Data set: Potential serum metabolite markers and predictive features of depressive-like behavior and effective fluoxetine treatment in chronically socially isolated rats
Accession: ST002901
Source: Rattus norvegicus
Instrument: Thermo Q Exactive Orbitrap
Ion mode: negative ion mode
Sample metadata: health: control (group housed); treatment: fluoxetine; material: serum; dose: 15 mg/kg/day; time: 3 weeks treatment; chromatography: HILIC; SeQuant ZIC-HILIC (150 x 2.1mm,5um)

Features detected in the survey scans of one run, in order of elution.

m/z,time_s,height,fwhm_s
104.0432,734,4.6e4,19
95.0258,734,4.5e4,13
176.0209,734,3.4e4,43
201.0887,734,3.1e4,13
171.0784,734,3.0e4,10
144.0313,734,2.9e4,16
111.0213,734,2.8e4,26
191.0568,734,2.8e4,80
166.0155,734,1.7e4,20
189.0137,737,3.5e5,16
231.9319,737,1.2e5,20
250.0933,737,8.5e4,20
66.0097,737,8.5e4,123
262.0543,737,6.9e4,16
96.0100,737,6.5e4,119
138.0319,737,3.7e4,56
102.0289,737,2.9e4,146
89.0099,737,1.5e4,30
86.0001,740,2.1e5,36
247.0936,740,1.9e5,13
235.9263,740,1.5e5,17
200.0184,740,1.2e5,17
88.0411,740,1.0e5,23
221.9999,740,7.1e4,23
205.0287,740,5.8e4,10
227.0106,740,4.8e4,13
119.0183,740,3.3e4,13
219.0990,740,3.3e4,13
352.8532,740,3.2e4,20
115.0049,740,2.9e4,20
136.0388,740,2.3e4,23
289.9874,740,2.1e4,17
564.3303,740,1.3e4,129
89.0224,743,3.1e5,26
387.1143,743,1.2e5,13
318.0807,743,2.1e4,23
75.0090,747,4.4e5,17
61.9882,747,2.7e5,30
132.8690,747,2.3e5,17
89.0027,747,8.1e4,33
